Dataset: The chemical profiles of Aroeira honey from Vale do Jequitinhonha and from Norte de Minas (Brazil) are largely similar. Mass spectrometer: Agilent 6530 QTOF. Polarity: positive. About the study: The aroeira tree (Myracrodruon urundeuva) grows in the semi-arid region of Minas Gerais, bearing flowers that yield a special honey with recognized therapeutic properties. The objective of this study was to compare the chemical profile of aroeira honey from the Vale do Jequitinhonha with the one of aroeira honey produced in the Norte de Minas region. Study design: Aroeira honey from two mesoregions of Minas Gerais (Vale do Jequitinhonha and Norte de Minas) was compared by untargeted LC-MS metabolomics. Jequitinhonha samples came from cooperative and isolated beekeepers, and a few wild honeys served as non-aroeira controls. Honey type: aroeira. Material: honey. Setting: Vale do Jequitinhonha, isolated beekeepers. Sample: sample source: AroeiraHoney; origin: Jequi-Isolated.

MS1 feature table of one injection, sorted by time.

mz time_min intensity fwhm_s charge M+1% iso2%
358.128 11.78 1.3e3 8 - - -
325.112 11.78 1.3e3 5 - - -
322.128 11.78 1.3e3 4 - - -
195.098 11.78 1.2e3 13 - - -
364.131 11.78 1.1e3 5 - - -
505.211 11.78 1.0e3 4 - - -
330.176 11.78 1.0e3 5 - - -
385.109 11.78 9.9e2 5 - - -
175.024 11.79 2.9e3 4 - - -
232.029 11.79 2.9e3 4 - - -
233.072 11.79 2.8e3 6 - - -
365.030 11.79 2.4e3 2 - - -
194.974 11.79 2.3e3 4 - - -
110.067 11.79 2.0e3 10 - - -
359.021 11.79 2.0e3 3 - - -
221.029 11.79 1.9e3 4 - - -
245.078 11.79 1.8e3 10 - - -
312.119 11.79 1.6e3 7 - - -
151.110 11.79 1.3e3 5 - - -
685.360 11.79 1.2e3 4 - - -
273.001 11.79 1.2e3 3 - - -
323.141 11.79 1.2e3 8 - - -
193.072 11.79 1.1e3 4 - - -
153.087 11.79 1.1e3 6 - - -
321.124 11.79 3.2e3 4 - - -
379.107 11.79 3.0e3 3 - - -
301.189 11.79 2.2e3 7 - - -
331.110 11.79 2.0e3 9 - - -
133.100 11.79 1.8e3 10 - - -
105.043 11.79 1.5e3 5 - - -
209.047 11.79 1.5e3 7 - - -
151.111 11.79 1.5e3 17 - - -
306.104 11.79 1.5e3 4 - - -
248.960 11.79 1.4e3 3 - - -
123.044 11.79 1.3e3 7 - - -
239.126 11.79 1.3e3 10 - - -
353.128 11.79 1.0e3 5 - - -
362.103 11.79 1.0e3 5 - - -
407.160 11.79 1.0e3 5 - - -
147.983 11.79 9.8e2 3 - - -
369.145 11.79 9.5e2 11 - - -
333.155 11.80 4.0e3 5 - - -
291.195 11.80 3.5e3 10 - - -
181.122 11.80 3.0e3 5 - - -
262.237 11.80 2.9e3 5 - - -
237.109 11.80 2.8e3 6 - - -
211.065 11.80 2.5e3 3 - - -
235.063 11.80 1.5e3 4 - - -
425.172 11.80 1.5e3 6 - - -
273.170 11.80 1.3e3 6 - - -
234.148 11.80 1.1e3 19 - - -
198.150 11.80 1.1e3 5 - - -
179.141 11.80 1.1e3 5 - - -
179.106 11.80 9.7e2 6 - - -
191.105 11.81 3.6e3 6 - - -
289.099 11.81 3.0e3 7 - - -
111.043 11.81 2.8e3 6 - - -
246.205 11.81 2.8e3 6 - - -
348.128 11.81 2.2e3 5 - - -
153.129 11.81 1.8e3 6 - - -
163.115 11.81 1.7e3 8 - - -
308.090 11.81 1.7e3 24 - - -
149.095 11.81 1.3e3 7 - - -
105.032 11.81 1.3e3 4 - - -
133.049 11.81 1.3e3 6 - - -
210.148 11.81 1.2e3 7 - - -
446.796 11.81 1.2e3 25 - - -
349.178 11.81 1.1e3 4 - - -
128.142 11.81 1.0e3 9 - - -
132.099 11.81 1.0e3 3 - - -
143.063 11.82 1.2e3 9 - - -
145.101 11.82 1.2e3 8 - - -
315.107 11.83 2.3e3 7 - - -
243.155 11.83 2.0e3 6 - - -
211.085 11.83 2.0e3 12 - - -
271.114 11.83 1.6e3 12 - - -
136.021 11.83 1.3e3 8 - - -
281.046 11.83 1.2e3 24 - - -
396.191 11.83 1.0e3 6 - - -
447.795 11.83 9.6e2 11 - - -
299.058 11.83 9.6e2 4 - - -
316.116 11.84 2.9e3 5 - - -
315.152 11.84 2.3e3 7 - - -
397.139 11.84 2.3e3 6 - - -
368.070 11.84 1.3e3 9 - - -
428.229 11.85 2.5e3 5 2 36 -
263.119 11.85 1.4e3 6 - - -
425.218 11.85 1.2e3 5 - - -
431.189 11.85 1.1e3 5 - - -
198.127 11.85 1.3e3 8 - - -
279.158 11.85 1.2e3 9 - - -
255.119 11.85 1.0e3 12 - - -
137.059 11.86 4.0e3 5 - - -
348.122 11.86 2.3e3 13 - - -
365.108 11.86 1.8e3 14 - - -
454.198 11.86 1.6e3 6 - - -
270.148 11.86 1.3e3 5 - - -
116.930 11.86 1.2e3 13 - - -
412.175 11.86 1.2e3 4 - - -
132.102 11.86 1.0e3 7 - - -
209.113 11.87 1.3e3 3 - - -
576.322 11.87 1.2e3 5 - - -
304.133 11.88 2.2e3 4 - - -
365.114 11.88 2.0e3 12 - - -
161.060 11.88 1.8e3 15 - - -
449.790 11.88 1.4e3 25 - - -
353.303 11.88 1.2e3 27 - - -
201.017 11.88 1.1e3 8 - - -
243.121 11.88 9.8e2 5 - - -
170.995 11.88 9.8e2 23 - - -
315.109 11.89 2.1e3 4 - - -
352.097 11.89 1.7e3 31 - - -
223.095 11.89 1.5e3 7 - - -
207.031 11.89 1.5e3 15 - - -
279.061 11.89 1.3e3 4 - - -
381.083 11.89 1.3e3 8 - - -
112.956 11.89 1.2e3 6 - - -
233.076 11.89 1.2e3 8 - - -
245.081 11.89 1.1e3 8 - - -
421.074 11.89 1.1e3 6 - - -
137.099 11.89 1.1e3 8 - - -
312.120 11.89 1.1e3 4 - - -
243.941 11.89 9.8e2 7 - - -
151.075 11.89 9.5e2 11 - - -
279.064 11.90 2.4e3 7 - - -
213.148 11.90 2.7e3 8 - - -
253.140 11.90 2.7e3 7 - - -
150.111 11.90 1.8e3 11 - - -
153.134 11.90 1.3e3 8 - - -
365.145 11.90 1.2e3 12 - - -
121.100 11.90 1.1e3 11 - - -
149.115 11.90 9.8e2 4 - - -
337.118 11.91 3.1e3 5 - - -
268.065 11.91 2.1e3 21 - - -
274.083 11.91 2.0e3 4 - - -
201.122 11.91 1.6e3 11 - - -
311.139 11.91 1.3e3 14 - - -
525.260 11.91 1.2e3 4 - - -
179.069 11.91 1.2e3 12 - - -
361.149 11.91 9.8e2 8 - - -
348.086 11.92 2.3e3 33 - - -
441.171 11.92 2.1e3 4 1 40 -
158.058 11.92 1.7e3 9 - - -
382.147 11.92 1.7e3 20 - - -
112.953 11.92 1.2e3 3 - - -
120.952 11.92 1.1e3 11 - - -
269.105 11.92 1.0e3 8 - - -
299.150 11.92 9.8e2 6 - - -
116.975 11.92 9.5e2 14 - - -
249.110 11.93 2.8e3 5 - - -
455.182 11.93 2.6e3 8 1 35 -
239.089 11.93 1.0e3 5 - - -
121.083 11.93 9.8e2 5 - - -
316.152 11.93 9.5e2 4 - - -
179.143 11.93 9.4e2 7 - - -
265.139 11.94 1.7e3 5 - - -
186.149 11.94 1.2e3 8 - - -
421.208 11.94 1.1e3 6 - - -
273.096 11.94 1.1e3 3 - - -
321.123 11.94 1.1e3 8 - - -
325.129 11.95 2.2e3 4 - - -
376.198 11.95 2.0e3 8 - - -
361.105 11.95 1.4e3 13 - - -
427.142 11.95 1.4e3 6 - - -
149.095 11.95 1.3e3 4 - - -
221.115 11.95 1.3e3 12 - - -
281.171 11.95 1.3e3 10 - - -
136.077 11.95 1.1e3 6 - - -
309.208 11.95 1.0e3 4 - - -
396.179 11.95 9.6e2 4 - - -
405.246 11.95 2.5e3 11 1 30 -
331.107 11.95 2.0e3 6 - - -
133.049 11.95 1.6e3 6 - - -
150.126 11.95 1.5e3 6 - - -
191.106 11.95 1.2e3 6 - - -
149.057 11.96 3.0e3 3 - - -
445.796 11.96 2.9e3 160 - - -
120.080 11.96 1.8e3 10 - - -
130.065 11.96 1.4e3 5 - - -
153.090 11.96 1.4e3 5 - - -
148.038 11.96 1.3e3 6 - - -
146.060 11.96 1.2e3 15 - - -
207.097 11.96 1.1e3 5 - - -
450.168 11.96 1.0e3 4 - - -
339.130 11.96 1.0e3 8 - - -
121.028 11.97 2.9e3 23 - - -
220.111 11.97 2.5e3 5 - - -
335.139 11.97 2.4e3 6 - - -
176.985 11.97 2.0e3 5 - - -
132.100 11.97 1.4e3 10 - - -
281.043 11.97 1.2e3 12 - - -
398.146 11.97 9.7e2 4 - - -
450.242 11.98 2.5e3 3 2 51 -
244.942 11.98 2.2e3 10 - - -
136.111 11.98 1.9e3 13 - - -
273.132 11.98 1.7e3 4 - - -
301.210 11.98 1.2e3 6 - - -
417.202 11.98 1.2e3 5 - - -
137.097 11.98 1.1e3 3 - - -
476.213 11.98 1.0e3 5 - - -
